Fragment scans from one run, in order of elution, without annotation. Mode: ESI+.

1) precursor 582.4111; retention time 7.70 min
* 95.0835 -> 14
* 133.0847 -> 19
* 177.1127 -> 12
* 187.0949 -> 9
* 243.1463 -> 10
* 274.1805 -> 9
* 283.2644 -> 22
* 311.2913 -> 10
* 364.2955 -> 10
* 364.7928 -> 9
* 400.7990 -> 9
* 424.2352 -> 10
* 563.4301 -> 12
* 565.3447 -> 12
* 567.3126 -> 11
* 570.9196 -> 20
* 571.4246 -> 39
* 573.3961 -> 13
* 578.6919 -> 9
* 579.0602 -> 9
* 579.3539 -> 12
* 579.4249 -> 85
* 579.4808 -> 10
* 579.7877 -> 12
* 579.9278 -> 100
* 580.4278 -> 66
* 582.4040 -> 88

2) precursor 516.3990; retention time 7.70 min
* 155.1013 -> 23
* 167.0364 -> 23
* 169.1216 -> 24
* 177.1045 -> 26
* 178.1195 -> 25
* 199.1227 -> 24
* 207.1442 -> 23
* 212.2399 -> 24
* 217.1426 -> 26
* 245.1282 -> 23
* 254.1464 -> 24
* 265.1806 -> 27
* 297.2119 -> 27
* 301.2115 -> 25
* 303.2278 -> 23
* 307.2672 -> 23
* 339.2942 -> 25
* 387.0908 -> 28
* 395.2816 -> 27
* 397.2571 -> 23
* 400.2618 -> 23
* 421.1799 -> 27
* 429.2975 -> 23
* 456.2445 -> 25
* 474.1552 -> 30
* 504.8726 -> 25
* 514.3473 -> 34
* 516.3934 -> 100

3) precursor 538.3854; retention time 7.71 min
* 102.0647 -> 7
* 133.0854 -> 21
* 177.1112 -> 13
* 221.1343 -> 11
* 230.1520 -> 5
* 232.1379 -> 5
* 265.1663 -> 5
* 283.2602 -> 9
* 333.1839 -> 5
* 339.7212 -> 5
* 377.2189 -> 5
* 407.2447 -> 6
* 407.8186 -> 5
* 416.2450 -> 6
* 422.2454 -> 7
* 518.8714 -> 7
* 526.8857 -> 63
* 527.3859 -> 60
* 527.8901 -> 20
* 528.3821 -> 9
* 529.3629 -> 22
* 529.8638 -> 21
* 530.3698 -> 21
* 535.1122 -> 5
* 535.3992 -> 97
* 535.9025 -> 100
* 536.4017 -> 30

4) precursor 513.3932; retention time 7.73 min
* 102.0654 -> 6
* 133.0842 -> 13
* 134.0878 -> 5
* 177.1106 -> 6
* 232.1288 -> 4
* 276.1513 -> 5
* 317.7065 -> 6
* 357.3403 -> 5
* 363.7859 -> 5
* 384.7238 -> 5
* 392.7457 -> 11
* 395.2268 -> 7
* 453.3187 -> 4
* 481.2598 -> 4
* 494.4048 -> 4
* 496.3508 -> 12
* 504.8723 -> 100
* 505.3728 -> 61
* 505.8741 -> 19
* 506.3769 -> 6
* 506.8644 -> 5
* 507.3510 -> 40
* 507.8488 -> 14
* 508.3483 -> 10
* 510.3368 -> 5
* 510.3838 -> 17
* 510.4435 -> 9
* 511.3916 -> 11

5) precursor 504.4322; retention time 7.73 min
* 111.1161 -> 24
* 123.0496 -> 12
* 124.0817 -> 10
* 131.0689 -> 11
* 133.0856 -> 41
* 134.0911 -> 10
* 137.1332 -> 15
* 141.1131 -> 10
* 151.0981 -> 19
* 155.1035 -> 10
* 161.1181 -> 14
* 177.1111 -> 34
* 221.1341 -> 57
* 239.1488 -> 54
* 243.1523 -> 25
* 249.2541 -> 14
* 293.2814 -> 11
* 309.1937 -> 27
* 337.3142 -> 10
* 384.7315 -> 16
* 395.7242 -> 11
* 419.3619 -> 12
* 428.3339 -> 11
* 459.2747 -> 10
* 487.3963 -> 100
* 488.4073 -> 17
* 489.4083 -> 10
* 504.4303 -> 12

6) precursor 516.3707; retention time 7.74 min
* 133.0841 -> 22
* 177.1092 -> 7
* 188.1023 -> 6
* 199.1213 -> 6
* 221.1392 -> 7
* 265.1622 -> 9
* 313.3147 -> 6
* 333.1903 -> 7
* 377.2078 -> 6
* 384.2334 -> 6
* 384.7358 -> 9
* 392.7478 -> 11
* 393.2416 -> 7
* 395.2229 -> 7
* 483.3696 -> 6
* 496.8624 -> 6
* 504.8737 -> 66
* 505.3744 -> 100
* 505.8755 -> 40
* 506.3798 -> 14
* 507.3505 -> 62
* 507.8524 -> 29
* 508.3529 -> 24
* 513.3852 -> 88
* 513.8850 -> 99
* 514.3887 -> 26
* 514.8275 -> 6
* 516.3635 -> 85

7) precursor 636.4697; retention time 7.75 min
* 116.0828 -> 3
* 117.0896 -> 4
* 123.1165 -> 4
* 124.0750 -> 3
* 128.0685 -> 3
* 133.0839 -> 16
* 146.0966 -> 3
* 177.1105 -> 5
* 221.1401 -> 3
* 262.1381 -> 3
* 302.2092 -> 4
* 311.2950 -> 4
* 357.7675 -> 3
* 575.5869 -> 3
* 613.3683 -> 4
* 616.2078 -> 3
* 618.7323 -> 3
* 620.4803 -> 4
* 627.9521 -> 18
* 628.4481 -> 7
* 630.4266 -> 4
* 630.9209 -> 3
* 633.0120 -> 3
* 633.4319 -> 4
* 633.4993 -> 3
* 634.4213 -> 3
* 634.9064 -> 3
* 636.4623 -> 100

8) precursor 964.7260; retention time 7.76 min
* 117.0917 -> 2
* 133.0846 -> 3
* 141.0937 -> 1
* 177.1116 -> 2
* 187.1382 -> 1
* 283.2586 -> 7
* 284.2632 -> 1
* 357.3343 -> 1
* 369.2100 -> 1
* 373.2635 -> 1
* 398.2434 -> 1
* 422.3065 -> 1
* 495.3619 -> 1
* 523.3666 -> 2
* 529.3383 -> 2
* 562.1720 -> 1
* 771.5140 -> 2
* 889.5388 -> 2
* 939.9297 -> 1
* 947.6920 -> 7
* 948.6839 -> 2
* 949.6784 -> 2
* 960.2629 -> 1
* 960.5920 -> 2
* 961.5182 -> 2
* 961.5811 -> 1
* 962.6541 -> 2
* 964.7153 -> 100

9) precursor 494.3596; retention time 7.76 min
* 133.0855 -> 26
* 177.1103 -> 14
* 208.1410 -> 6
* 221.1370 -> 7
* 243.1529 -> 12
* 287.1714 -> 5
* 320.1748 -> 5
* 322.2308 -> 5
* 333.1902 -> 6
* 362.2218 -> 5
* 362.7259 -> 7
* 363.2278 -> 5
* 370.7339 -> 13
* 373.2132 -> 15
* 373.7160 -> 6
* 386.3085 -> 8
* 388.7840 -> 5
* 474.8533 -> 7
* 482.8607 -> 83
* 483.3620 -> 100
* 483.8596 -> 25
* 484.3625 -> 10
* 485.3372 -> 49
* 485.8395 -> 37
* 486.3352 -> 14
* 491.3727 -> 40
* 491.8751 -> 56
* 492.3749 -> 29

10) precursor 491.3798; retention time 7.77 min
* 102.0830 -> 5
* 117.1136 -> 3
* 133.1079 -> 14
* 177.1420 -> 9
* 221.1728 -> 3
* 222.1779 -> 2
* 243.1908 -> 3
* 254.1857 -> 3
* 273.7218 -> 4
* 274.7216 -> 3
* 313.3613 -> 8
* 318.2587 -> 2
* 341.8301 -> 3
* 353.2692 -> 3
* 362.2826 -> 4
* 362.7840 -> 3
* 370.8006 -> 8
* 373.2778 -> 3
* 437.3181 -> 3
* 474.4281 -> 8
* 474.9342 -> 2
* 482.9428 -> 100
* 483.4446 -> 64
* 483.9459 -> 21
* 484.4469 -> 4
* 485.4209 -> 30
* 485.9215 -> 19
* 486.4202 -> 6

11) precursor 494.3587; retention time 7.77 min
* 133.1075 -> 22
* 199.1608 -> 7
* 221.1740 -> 11
* 243.1935 -> 8
* 265.2072 -> 7
* 273.7220 -> 8
* 296.2387 -> 7
* 309.2393 -> 9
* 313.3630 -> 7
* 333.2413 -> 7
* 362.2822 -> 9
* 362.7813 -> 13
* 370.8002 -> 10
* 371.2998 -> 7
* 371.7927 -> 7
* 373.2760 -> 16
* 474.4275 -> 11
* 482.9437 -> 100
* 483.4458 -> 57
* 483.9454 -> 30
* 484.4454 -> 15
* 485.4222 -> 91
* 485.9239 -> 34
* 486.4254 -> 17
* 487.4164 -> 8
* 491.4559 -> 62
* 491.9582 -> 70
* 492.4605 -> 34

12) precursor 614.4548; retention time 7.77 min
* 97.1163 -> 42
* 117.1124 -> 24
* 131.0926 -> 32
* 133.1070 -> 100
* 134.1142 -> 37
* 177.1407 -> 62
* 283.3131 -> 36
* 309.7567 -> 33
* 311.3464 -> 43
* 338.3115 -> 26
* 376.3150 -> 29
* 377.2645 -> 31
* 393.2776 -> 52
* 410.3904 -> 26
* 435.0010 -> 29
* 437.3181 -> 30
* 469.4267 -> 26
* 529.3656 -> 27
* 606.0367 -> 48
* 606.5482 -> 62
* 607.0416 -> 25
* 608.5126 -> 35
* 609.0183 -> 37
* 612.0269 -> 32
* 612.2903 -> 25
* 612.5345 -> 54
* 612.6179 -> 67
* 612.6864 -> 26

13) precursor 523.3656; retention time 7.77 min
* 119.9759 -> 33
* 133.1066 -> 56
* 135.1223 -> 35
* 151.1345 -> 29
* 209.1937 -> 35
* 231.2184 -> 29
* 236.0629 -> 29
* 243.1965 -> 41
* 257.2838 -> 29
* 263.1565 -> 32
* 283.2180 -> 50
* 283.3074 -> 56
* 309.3314 -> 95
* 310.3367 -> 100
* 311.3354 -> 53
* 313.2695 -> 33
* 314.3220 -> 30
* 317.2624 -> 38
* 347.3383 -> 35
* 465.3202 -> 32
* 471.3831 -> 42
* 486.4775 -> 39
* 493.4031 -> 42
* 493.9033 -> 45
* 496.4436 -> 35
* 520.5096 -> 33
* 521.3032 -> 98
* 521.4280 -> 100

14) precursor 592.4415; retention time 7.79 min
* 97.1178 -> 17
* 102.0833 -> 10
* 109.1208 -> 12
* 111.1329 -> 9
* 123.1370 -> 10
* 124.1023 -> 22
* 133.1073 -> 100
* 134.1141 -> 13
* 155.1264 -> 10
* 177.1402 -> 11
* 178.1501 -> 9
* 221.1730 -> 21
* 247.2574 -> 9
* 283.2197 -> 10
* 311.3502 -> 14
* 393.2850 -> 9
* 429.3491 -> 10
* 450.3565 -> 11
* 510.5173 -> 13
* 515.4769 -> 12
* 516.4897 -> 10
* 575.5490 -> 16
* 584.0220 -> 41
* 584.5176 -> 60
* 585.0267 -> 17
* 586.4983 -> 17
* 587.0035 -> 18
* 590.5056 -> 10

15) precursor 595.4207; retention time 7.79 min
* 129.0759 -> 5
* 133.1093 -> 23
* 144.0979 -> 10
* 151.1672 -> 6
* 177.1409 -> 14
* 221.1731 -> 7
* 283.3063 -> 8
* 311.3438 -> 23
* 312.3519 -> 6
* 415.3935 -> 5
* 443.7742 -> 5
* 450.3602 -> 5
* 459.8634 -> 7
* 491.4016 -> 5
* 515.4965 -> 7
* 584.0139 -> 17
* 584.5245 -> 28
* 585.0262 -> 21
* 585.5262 -> 5
* 586.5012 -> 19
* 588.0023 -> 5
* 590.0006 -> 7
* 590.4970 -> 9
* 590.7344 -> 5
* 592.5346 -> 100
* 592.5828 -> 21
* 593.0380 -> 93
* 593.5393 -> 47

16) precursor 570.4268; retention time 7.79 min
* 102.0845 -> 12
* 124.0999 -> 7
* 133.1088 -> 34
* 177.1396 -> 8
* 277.2617 -> 6
* 284.3082 -> 7
* 311.3398 -> 8
* 312.3531 -> 6
* 376.8706 -> 6
* 393.2668 -> 7
* 393.3277 -> 7
* 436.8449 -> 14
* 437.3488 -> 10
* 471.0766 -> 7
* 542.3587 -> 6
* 553.4860 -> 12
* 562.0041 -> 100
* 562.5051 -> 85
* 563.0073 -> 20
* 563.5049 -> 11
* 564.4800 -> 18
* 564.9750 -> 12
* 566.8383 -> 7
* 568.5454 -> 16

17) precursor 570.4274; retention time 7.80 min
* 102.0683 -> 2
* 131.0707 -> 2
* 133.0852 -> 4
* 134.0867 -> 2
* 144.0744 -> 2
* 221.1356 -> 2
* 243.1474 -> 2
* 296.1922 -> 2
* 311.3010 -> 2
* 312.2997 -> 2
* 357.2601 -> 2
* 376.7942 -> 1
* 383.3417 -> 2
* 393.2030 -> 2
* 436.7717 -> 3
* 437.7818 -> 1
* 542.3765 -> 2
* 554.3866 -> 2
* 561.9072 -> 24
* 562.4082 -> 17
* 562.9094 -> 5
* 563.4136 -> 2
* 564.3817 -> 6
* 564.8882 -> 3
* 565.3855 -> 2
* 568.4408 -> 3
* 568.4835 -> 3
* 570.4209 -> 100

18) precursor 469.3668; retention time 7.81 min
* 102.0677 -> 19
* 133.0855 -> 24
* 195.1170 -> 9
* 233.0930 -> 9
* 269.2709 -> 9
* 340.2075 -> 14
* 341.7763 -> 10
* 344.2507 -> 9
* 348.7164 -> 13
* 351.1978 -> 10
* 351.6996 -> 9
* 354.2101 -> 8
* 358.3357 -> 9
* 366.2560 -> 11
* 377.2111 -> 9
* 394.2187 -> 9
* 427.3282 -> 9
* 460.8458 -> 100
* 460.9147 -> 10
* 461.3510 -> 47
* 461.4036 -> 10
* 461.8458 -> 30
* 463.3224 -> 54
* 463.8250 -> 27
* 466.3214 -> 9
* 466.8260 -> 12
* 467.3242 -> 12
* 469.3612 -> 46

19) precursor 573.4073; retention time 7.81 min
* 102.0661 -> 3
* 111.1165 -> 7
* 117.0890 -> 3
* 133.0842 -> 10
* 134.0856 -> 4
* 177.1115 -> 7
* 199.1264 -> 3
* 229.1517 -> 4
* 283.2660 -> 5
* 311.2926 -> 8
* 312.2927 -> 5
* 349.1787 -> 7
* 436.7675 -> 6
* 503.3099 -> 3
* 561.9037 -> 38
* 562.4069 -> 17
* 562.9024 -> 11
* 564.3846 -> 13
* 564.8884 -> 8
* 565.3868 -> 6
* 565.8875 -> 4
* 567.8815 -> 4
* 568.3907 -> 5
* 569.3206 -> 7
* 570.4197 -> 76
* 570.9232 -> 100
* 571.4224 -> 35
* 573.3997 -> 71

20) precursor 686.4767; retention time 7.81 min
* 99.0438 -> 5
* 109.1008 -> 5
* 111.0428 -> 5
* 122.0614 -> 5
* 123.1136 -> 5
* 134.0903 -> 11
* 144.0731 -> 5
* 173.0796 -> 9
* 227.1397 -> 5
* 227.1966 -> 5
* 311.2921 -> 97
* 312.2957 -> 28
* 387.1101 -> 5
* 439.7449 -> 5
* 482.3506 -> 5
* 509.7533 -> 5
* 517.3133 -> 5
* 581.6078 -> 5
* 603.4283 -> 7
* 670.3838 -> 5
* 677.9535 -> 10
* 678.4669 -> 8
* 680.0860 -> 5
* 682.4749 -> 5
* 683.5031 -> 5
* 684.4618 -> 8
* 684.9733 -> 5
* 686.4666 -> 100

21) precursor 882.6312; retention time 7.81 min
* 109.1008 -> 7
* 133.0892 -> 6
* 233.1689 -> 6
* 245.0689 -> 7
* 283.2611 -> 10
* 284.2660 -> 6
* 311.2959 -> 7
* 329.1953 -> 6
* 331.1931 -> 7
* 351.7126 -> 7
* 358.3357 -> 7
* 398.2316 -> 6
* 485.2570 -> 8
* 653.3312 -> 6
* 678.6039 -> 6
* 690.5004 -> 7
* 746.4130 -> 6
* 757.0479 -> 7
* 861.6542 -> 8
* 862.6506 -> 6
* 862.8977 -> 6
* 877.6599 -> 9
* 878.0902 -> 7
* 878.6693 -> 100
* 879.6708 -> 65
* 880.5819 -> 8
* 880.6752 -> 11
* 881.0797 -> 6

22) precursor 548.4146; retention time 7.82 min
* 89.0595 -> 1
* 102.0656 -> 2
* 117.0882 -> 1
* 123.1159 -> 1
* 124.0795 -> 1
* 133.0842 -> 5
* 175.0989 -> 1
* 177.1120 -> 5
* 199.1245 -> 1
* 221.1427 -> 2
* 254.1449 -> 1
* 265.1669 -> 1
* 311.2957 -> 2
* 318.2060 -> 1
* 339.3238 -> 2
* 406.2418 -> 2
* 414.7586 -> 3
* 531.3953 -> 2
* 531.4283 -> 1
* 539.8946 -> 43
* 540.3976 -> 23
* 540.8965 -> 9
* 541.3977 -> 2
* 542.3685 -> 9
* 542.8716 -> 7
* 545.3531 -> 1
* 545.8763 -> 1
* 548.4068 -> 100

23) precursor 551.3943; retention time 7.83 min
* 102.0690 -> 5
* 111.1133 -> 4
* 133.0844 -> 19
* 177.1106 -> 9
* 210.1165 -> 4
* 221.1358 -> 6
* 305.1561 -> 4
* 309.1834 -> 6
* 311.2911 -> 8
* 320.1682 -> 5
* 349.1842 -> 4
* 393.2075 -> 7
* 406.2498 -> 4
* 406.7437 -> 4
* 415.2616 -> 5
* 417.2425 -> 4
* 471.3630 -> 4
* 539.8938 -> 38
* 540.3951 -> 40
* 540.8987 -> 16
* 541.4009 -> 10
* 542.3714 -> 19
* 542.8722 -> 20
* 543.3793 -> 5
* 545.8768 -> 6
* 548.4065 -> 80
* 548.9097 -> 100
* 549.4083 -> 47

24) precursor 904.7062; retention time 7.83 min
* 102.0622 -> 2
* 115.1085 -> 4
* 159.1358 -> 2
* 171.1340 -> 2
* 173.1525 -> 7
* 181.8109 -> 2
* 231.1958 -> 7
* 233.1741 -> 2
* 262.0548 -> 1
* 289.2379 -> 2
* 297.2771 -> 1
* 349.2751 -> 2
* 361.3320 -> 2
* 365.2754 -> 1
* 383.3197 -> 2
* 464.2987 -> 2
* 485.2440 -> 3
* 607.8079 -> 2
* 837.6005 -> 3
* 838.5881 -> 2
* 887.6647 -> 4
* 888.6768 -> 2
* 889.6904 -> 2
* 898.0814 -> 2
* 900.0886 -> 2
* 901.6450 -> 2
* 902.6403 -> 2
* 904.6929 -> 100

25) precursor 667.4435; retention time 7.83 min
* 99.0478 -> 3
* 133.0836 -> 7
* 151.1013 -> 4
* 173.0798 -> 3
* 175.0915 -> 3
* 189.1155 -> 3
* 201.1196 -> 3
* 219.1218 -> 5
* 225.1309 -> 3
* 243.1619 -> 4
* 283.2618 -> 4
* 311.2926 -> 100
* 312.2979 -> 26
* 361.7237 -> 3
* 391.1894 -> 3
* 485.2473 -> 5
* 527.3831 -> 4
* 528.3104 -> 3
* 616.4427 -> 3
* 655.9454 -> 5
* 656.3722 -> 3
* 656.4326 -> 11
* 656.9504 -> 3
* 663.4890 -> 4
* 664.4570 -> 45
* 664.9586 -> 33
* 665.4610 -> 22
* 667.4343 -> 26

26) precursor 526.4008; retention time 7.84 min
* 95.0835 -> 2
* 102.0666 -> 3
* 111.1151 -> 2
* 124.0808 -> 3
* 133.0837 -> 12
* 177.1120 -> 3
* 221.1375 -> 2
* 232.1302 -> 2
* 243.1497 -> 2
* 311.2953 -> 2
* 339.3210 -> 2
* 340.2085 -> 2
* 384.2285 -> 4
* 392.7458 -> 4
* 393.2454 -> 3
* 395.2242 -> 2
* 509.3647 -> 2
* 517.8804 -> 57
* 518.3824 -> 39
* 518.8799 -> 9
* 519.3811 -> 6
* 520.3599 -> 14
* 520.8600 -> 8
* 521.3614 -> 2
* 523.3601 -> 5
* 524.3602 -> 4
* 524.4406 -> 3
* 526.3945 -> 100

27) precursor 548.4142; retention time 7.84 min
* 121.1034 -> 5
* 133.0851 -> 14
* 155.0912 -> 5
* 163.1485 -> 5
* 175.1232 -> 5
* 177.1102 -> 9
* 221.1434 -> 5
* 311.1677 -> 5
* 311.2913 -> 10
* 350.1895 -> 5
* 396.3574 -> 6
* 414.7672 -> 5
* 415.2729 -> 5
* 415.7544 -> 5
* 466.4176 -> 5
* 471.3672 -> 11
* 502.3516 -> 6
* 531.4067 -> 5
* 539.8970 -> 34
* 540.3932 -> 42
* 540.8956 -> 15
* 541.9025 -> 6
* 542.3714 -> 34
* 542.8691 -> 11
* 543.3727 -> 7
* 543.8754 -> 5
* 546.3768 -> 6
* 548.4085 -> 100

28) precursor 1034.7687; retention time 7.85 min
* 93.0741 -> 2
* 95.0835 -> 2
* 111.0428 -> 4
* 111.1138 -> 2
* 112.1244 -> 2
* 113.0589 -> 2
* 117.0900 -> 2
* 123.1136 -> 2
* 128.1046 -> 2
* 129.0876 -> 2
* 133.0857 -> 2
* 153.1684 -> 2
* 177.1120 -> 3
* 188.0697 -> 2
* 317.1583 -> 2
* 458.2979 -> 3
* 479.8434 -> 2
* 485.2506 -> 5
* 609.9465 -> 3
* 647.8800 -> 2
* 669.4012 -> 2
* 993.4008 -> 2
* 1017.7324 -> 3
* 1018.7386 -> 3
* 1027.6929 -> 2
* 1032.4890 -> 2
* 1032.6876 -> 3
* 1034.7552 -> 100

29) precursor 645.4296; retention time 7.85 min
* 111.0449 -> 3
* 122.0636 -> 3
* 133.0865 -> 11
* 134.0870 -> 7
* 199.0974 -> 3
* 221.0388 -> 3
* 252.1187 -> 3
* 311.2935 -> 100
* 312.2976 -> 32
* 313.2997 -> 8
* 435.2217 -> 4
* 481.2599 -> 3
* 505.7711 -> 3
* 531.8575 -> 3
* 536.5400 -> 4
* 633.9224 -> 16
* 634.4250 -> 6
* 634.9310 -> 4
* 635.9301 -> 3
* 636.4146 -> 7
* 636.9114 -> 3
* 641.7964 -> 3
* 641.9393 -> 5
* 642.2145 -> 4
* 642.4406 -> 72
* 642.9438 -> 47
* 643.4459 -> 27
* 645.4216 -> 39

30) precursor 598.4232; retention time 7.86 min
* 99.0417 -> 5
* 129.0556 -> 2
* 133.0848 -> 3
* 166.0904 -> 3
* 177.1116 -> 2
* 311.2936 -> 100
* 312.2964 -> 21
* 313.2969 -> 3
* 589.9016 -> 18
* 590.4041 -> 8
* 590.9054 -> 5
* 592.3770 -> 3
* 592.8838 -> 4
* 598.4158 -> 93

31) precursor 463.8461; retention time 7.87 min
* 101.0983 -> 5
* 115.1101 -> 24
* 173.1525 -> 27
* 185.1322 -> 15
* 203.1178 -> 6
* 214.1553 -> 13
* 231.1937 -> 16
* 233.1733 -> 6
* 234.1780 -> 6
* 241.1982 -> 5
* 243.1741 -> 20
* 272.1977 -> 14
* 272.6996 -> 18
* 289.2357 -> 5
* 301.2135 -> 10
* 311.2121 -> 6
* 330.2382 -> 7
* 340.2070 -> 7
* 383.3116 -> 100
* 384.3109 -> 26
* 429.2874 -> 5
* 452.8485 -> 24
* 453.3503 -> 18
* 453.8453 -> 11
* 455.3273 -> 55
* 455.8258 -> 21
* 461.3666 -> 10
* 463.8405 -> 64

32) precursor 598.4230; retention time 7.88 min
* 111.0432 -> 4
* 133.0851 -> 2
* 311.2941 -> 93
* 312.2975 -> 24
* 313.2993 -> 4
* 435.2245 -> 2
* 437.2370 -> 2
* 589.9028 -> 22
* 590.4034 -> 9
* 590.9055 -> 7
* 591.4082 -> 3
* 592.3795 -> 6
* 592.8810 -> 4
* 598.4156 -> 100

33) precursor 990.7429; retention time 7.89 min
* 89.0598 -> 8
* 123.1159 -> 5
* 125.1300 -> 5
* 157.0958 -> 5
* 161.1208 -> 4
* 214.1210 -> 4
* 276.2056 -> 4
* 283.2514 -> 4
* 311.2964 -> 4
* 367.2463 -> 5
* 383.3085 -> 5
* 445.3750 -> 4
* 485.2564 -> 5
* 577.1245 -> 4
* 581.3688 -> 4
* 627.9059 -> 4
* 704.7475 -> 5
* 724.3149 -> 5
* 898.1588 -> 4
* 907.6341 -> 6
* 909.6411 -> 5
* 915.4850 -> 4
* 919.5440 -> 4
* 972.7805 -> 5
* 973.7076 -> 5
* 986.7078 -> 6
* 988.6057 -> 6
* 990.7311 -> 100

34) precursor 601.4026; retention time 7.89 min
* 95.0874 -> 3
* 133.0830 -> 8
* 144.0804 -> 3
* 177.1137 -> 4
* 311.2933 -> 100
* 312.2956 -> 27
* 313.3011 -> 4
* 331.1715 -> 6
* 347.1631 -> 5
* 393.1984 -> 4
* 435.2165 -> 3
* 517.3274 -> 3
* 589.9038 -> 14
* 590.4056 -> 14
* 590.9111 -> 4
* 591.9160 -> 4
* 592.3790 -> 7
* 592.8885 -> 4
* 593.3654 -> 4
* 598.4178 -> 49
* 598.9149 -> 45
* 599.4223 -> 23
* 599.8058 -> 3
* 601.3958 -> 54

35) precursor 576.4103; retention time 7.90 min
* 95.0815 -> 3
* 99.0444 -> 2
* 111.0413 -> 3
* 133.0845 -> 7
* 173.0770 -> 2
* 311.2931 -> 100
* 312.2957 -> 21
* 437.2372 -> 2
* 567.8911 -> 19
* 568.3870 -> 13
* 568.8901 -> 5
* 570.3651 -> 9
* 570.8689 -> 9
* 573.4003 -> 3
* 576.4017 -> 98

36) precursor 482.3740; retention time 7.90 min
* 97.0980 -> 7
* 102.0621 -> 8
* 133.0845 -> 7
* 232.1319 -> 7
* 271.2648 -> 9
* 335.2580 -> 7
* 339.2832 -> 10
* 348.7257 -> 13
* 349.2264 -> 13
* 351.1989 -> 10
* 353.0825 -> 7
* 368.2793 -> 7
* 383.3164 -> 8
* 437.2405 -> 9
* 463.2609 -> 8
* 463.3921 -> 13
* 464.3896 -> 9
* 468.2641 -> 7
* 473.8545 -> 99
* 474.3549 -> 51
* 474.8580 -> 37
* 475.3547 -> 9
* 476.3322 -> 100
* 476.8349 -> 51
* 477.3326 -> 14
* 479.3391 -> 13
* 480.4256 -> 8

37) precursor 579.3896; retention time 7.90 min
* 103.0749 -> 3
* 109.1009 -> 4
* 133.0865 -> 4
* 283.2557 -> 4
* 309.2817 -> 3
* 311.2925 -> 100
* 312.2959 -> 33
* 313.2987 -> 4
* 375.2059 -> 3
* 523.2803 -> 3
* 567.7579 -> 3
* 567.8870 -> 16
* 568.3880 -> 16
* 568.8898 -> 4
* 569.3994 -> 4
* 569.8950 -> 3
* 570.3622 -> 21
* 570.8626 -> 12
* 576.2837 -> 3
* 576.4006 -> 44
* 576.9040 -> 48
* 577.4033 -> 32
* 579.3832 -> 79

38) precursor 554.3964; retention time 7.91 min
* 95.0845 -> 2
* 109.1000 -> 3
* 133.0858 -> 6
* 177.1106 -> 3
* 199.0957 -> 3
* 311.2927 -> 100
* 312.2982 -> 26
* 443.3837 -> 2
* 537.8547 -> 2
* 545.8752 -> 29
* 546.3789 -> 18
* 546.8794 -> 5
* 548.3502 -> 18
* 548.8506 -> 11
* 549.3525 -> 2
* 554.3891 -> 72

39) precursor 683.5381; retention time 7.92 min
* 133.0845 -> 77
* 137.0611 -> 18
* 162.9960 -> 14
* 175.0958 -> 22
* 177.1110 -> 56
* 206.9924 -> 15
* 221.1385 -> 26
* 222.1440 -> 14
* 265.1621 -> 37
* 269.2814 -> 16
* 283.2601 -> 20
* 309.1830 -> 36
* 313.3112 -> 46
* 314.3068 -> 26
* 347.2451 -> 15
* 357.3339 -> 50
* 365.1389 -> 21
* 368.2181 -> 16
* 459.2758 -> 26
* 460.2724 -> 16
* 463.3294 -> 18
* 559.3430 -> 16
* 588.8463 -> 17
* 639.5069 -> 29
* 656.4194 -> 16
* 679.4504 -> 26
* 680.4543 -> 19
* 683.5301 -> 100

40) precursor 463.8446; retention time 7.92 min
* 95.0853 -> 17
* 115.1110 -> 25
* 125.1314 -> 19
* 173.1517 -> 43
* 174.1551 -> 18
* 214.1555 -> 54
* 232.1256 -> 19
* 243.1712 -> 53
* 251.1850 -> 17
* 276.1534 -> 23
* 329.1846 -> 27
* 330.7361 -> 20
* 371.2439 -> 20
* 383.3105 -> 45
* 429.2785 -> 22
* 452.3435 -> 20
* 452.8471 -> 52
* 453.3473 -> 36
* 453.8502 -> 19
* 454.3185 -> 98
* 454.8198 -> 47
* 455.3255 -> 100
* 455.8304 -> 59
* 456.3267 -> 17
* 456.8369 -> 17
* 460.8570 -> 34
* 461.8578 -> 18
* 462.3107 -> 25

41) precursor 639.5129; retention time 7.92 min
* 111.1139 -> 17
* 117.0891 -> 49
* 133.0851 -> 100
* 141.1638 -> 18
* 177.1103 -> 99
* 178.1155 -> 17
* 185.1202 -> 25
* 215.1373 -> 20
* 221.1360 -> 66
* 225.2578 -> 31
* 265.1623 -> 35
* 269.2852 -> 18
* 309.1896 -> 40
* 311.2921 -> 31
* 313.3077 -> 99
* 314.3114 -> 31
* 327.1985 -> 58
* 357.3322 -> 41
* 358.3377 -> 37
* 368.2715 -> 17
* 371.2294 -> 18
* 372.2247 -> 24
* 415.2537 -> 78
* 416.2515 -> 54
* 417.2622 -> 17
* 507.4237 -> 22
* 551.4432 -> 42
* 595.4779 -> 21

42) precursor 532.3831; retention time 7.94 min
* 129.0538 -> 2
* 133.0859 -> 5
* 155.0689 -> 3
* 283.1676 -> 2
* 285.1685 -> 2
* 311.2926 -> 100
* 312.2960 -> 16
* 313.2996 -> 3
* 347.1637 -> 3
* 391.1931 -> 2
* 393.2219 -> 2
* 449.3905 -> 2
* 497.3752 -> 2
* 520.8828 -> 3
* 523.8624 -> 37
* 524.0021 -> 2
* 524.3639 -> 24
* 524.8610 -> 7
* 525.3621 -> 2
* 526.3385 -> 30
* 526.8434 -> 12
* 529.3716 -> 6
* 529.4169 -> 4
* 530.2814 -> 3
* 532.3774 -> 65

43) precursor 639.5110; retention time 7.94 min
* 107.0505 -> 11
* 117.0874 -> 10
* 133.0846 -> 69
* 134.0854 -> 12
* 141.1631 -> 11
* 157.1206 -> 12
* 177.1109 -> 44
* 178.1128 -> 18
* 179.1398 -> 11
* 221.1373 -> 33
* 225.2556 -> 14
* 265.1631 -> 20
* 269.2859 -> 10
* 283.1784 -> 10
* 309.1901 -> 24
* 311.2896 -> 19
* 312.2909 -> 12
* 313.3102 -> 34
* 314.3090 -> 15
* 357.3393 -> 19
* 358.3517 -> 10
* 415.2548 -> 32
* 416.2561 -> 15
* 463.3907 -> 12
* 507.4235 -> 16
* 595.4732 -> 12
* 596.4664 -> 11
* 639.5031 -> 100

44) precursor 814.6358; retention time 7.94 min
* 95.0828 -> 2
* 109.1002 -> 3
* 133.0842 -> 2
* 134.0842 -> 1
* 177.1090 -> 2
* 219.1225 -> 1
* 221.1369 -> 1
* 225.1903 -> 1
* 259.2299 -> 1
* 265.1665 -> 2
* 339.3218 -> 2
* 340.3346 -> 1
* 353.2142 -> 1
* 383.3475 -> 2
* 442.2584 -> 1
* 473.2809 -> 1
* 530.2766 -> 1
* 547.3287 -> 1
* 620.3457 -> 1
* 651.6299 -> 1
* 665.5024 -> 1
* 753.5743 -> 1
* 754.5773 -> 1
* 797.5973 -> 9
* 798.5979 -> 5
* 799.6077 -> 2
* 809.4156 -> 1
* 814.6241 -> 100

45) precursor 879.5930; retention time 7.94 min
* 99.0280 -> 5
* 174.1301 -> 5
* 196.1320 -> 4
* 210.0096 -> 4
* 226.0294 -> 4
* 243.1275 -> 6
* 283.2613 -> 6
* 295.2919 -> 4
* 305.2167 -> 4
* 308.1902 -> 5
* 309.0879 -> 4
* 311.2928 -> 6
* 311.9502 -> 5
* 436.3204 -> 5
* 490.9381 -> 6
* 505.3369 -> 5
* 515.3346 -> 6
* 529.2786 -> 4
* 534.8004 -> 5
* 663.8212 -> 5
* 781.8088 -> 5
* 819.5856 -> 5
* 863.8850 -> 5
* 872.0560 -> 4
* 876.5692 -> 5
* 877.5300 -> 9
* 877.5758 -> 11
* 879.5801 -> 100

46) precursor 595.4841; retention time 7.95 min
* 117.0905 -> 10
* 125.1314 -> 10
* 133.0847 -> 88
* 135.0990 -> 8
* 141.1611 -> 11
* 177.1130 -> 51
* 178.1115 -> 9
* 184.2152 -> 8
* 193.1475 -> 8
* 221.1346 -> 24
* 225.2555 -> 14
* 226.2604 -> 9
* 265.1616 -> 20
* 269.2806 -> 8
* 283.1725 -> 10
* 311.2925 -> 26
* 312.2914 -> 8
* 313.3083 -> 47
* 314.3096 -> 15
* 353.2216 -> 14
* 357.3354 -> 45
* 358.3340 -> 12
* 371.2307 -> 47
* 372.2339 -> 15
* 515.3882 -> 11
* 529.2816 -> 8
* 551.4500 -> 22
* 595.4782 -> 100

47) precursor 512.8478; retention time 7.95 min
* 99.0398 -> 5
* 113.0589 -> 5
* 133.0841 -> 8
* 221.1481 -> 4
* 230.1189 -> 5
* 260.1014 -> 10
* 311.2938 -> 100
* 312.2949 -> 34
* 313.3039 -> 5
* 318.1611 -> 6
* 391.1904 -> 4
* 394.2346 -> 4
* 428.3493 -> 5
* 501.8509 -> 28
* 502.3509 -> 23
* 502.8521 -> 10
* 503.3521 -> 8
* 504.3261 -> 30
* 504.8286 -> 26
* 504.9087 -> 5
* 505.3253 -> 11
* 505.8395 -> 12
* 506.3357 -> 6
* 510.3633 -> 39
* 510.8619 -> 23

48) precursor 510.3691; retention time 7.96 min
* 122.0680 -> 4
* 214.1558 -> 5
* 269.7279 -> 5
* 298.2834 -> 4
* 311.2932 -> 100
* 312.2950 -> 21
* 380.7448 -> 5
* 427.3384 -> 96
* 428.3411 -> 36
* 429.3455 -> 9
* 430.3429 -> 5
* 461.2307 -> 5
* 479.2381 -> 6
* 498.3453 -> 5
* 498.8531 -> 6
* 501.8499 -> 34
* 502.3533 -> 21
* 502.8491 -> 5
* 503.3540 -> 7
* 504.3288 -> 23
* 504.8277 -> 16
* 505.3255 -> 5
* 507.2960 -> 10
* 507.3593 -> 7
* 507.8584 -> 7
* 508.2994 -> 8
* 508.4228 -> 5
* 510.3618 -> 37

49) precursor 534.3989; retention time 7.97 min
* 133.0842 -> 5
* 177.1120 -> 2
* 311.2933 -> 100
* 312.2968 -> 23
* 313.3000 -> 2
* 525.8772 -> 22
* 526.3795 -> 17
* 526.8770 -> 6
* 527.3821 -> 3
* 528.3565 -> 9
* 528.8578 -> 7
* 529.3470 -> 3
* 534.3913 -> 58

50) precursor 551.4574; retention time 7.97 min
* 117.0903 -> 10
* 133.0842 -> 60
* 134.0888 -> 10
* 141.1623 -> 8
* 169.1889 -> 7
* 177.1110 -> 65
* 178.1113 -> 13
* 221.1357 -> 25
* 225.2591 -> 13
* 239.1482 -> 10
* 265.1659 -> 18
* 269.2829 -> 17
* 283.1722 -> 16
* 309.1862 -> 8
* 311.2934 -> 59
* 312.2949 -> 11
* 313.3076 -> 33
* 327.1987 -> 81
* 328.2073 -> 8
* 357.3329 -> 26
* 419.3581 -> 9
* 427.3292 -> 8
* 428.3476 -> 9
* 463.3892 -> 9
* 471.3684 -> 10
* 507.4267 -> 12
* 508.4107 -> 8
* 551.4504 -> 100

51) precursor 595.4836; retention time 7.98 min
* 133.0831 -> 63
* 141.1623 -> 25
* 175.0943 -> 22
* 177.1088 -> 29
* 195.1199 -> 25
* 213.0865 -> 24
* 221.1375 -> 25
* 273.1838 -> 24
* 301.7569 -> 22
* 311.2939 -> 46
* 312.2931 -> 30
* 313.3214 -> 41
* 327.2027 -> 40
* 340.1979 -> 22
* 371.2256 -> 34
* 371.2576 -> 25
* 372.2504 -> 26
* 375.3563 -> 38
* 507.2849 -> 35
* 515.3907 -> 32
* 516.3887 -> 29
* 541.2340 -> 32
* 546.2917 -> 23
* 551.4541 -> 100
* 552.4498 -> 36
* 589.9021 -> 33
* 593.3949 -> 27
* 595.4788 -> 50

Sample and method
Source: Homo sapiens
Instrument: maXis
Material: skin swab
Title: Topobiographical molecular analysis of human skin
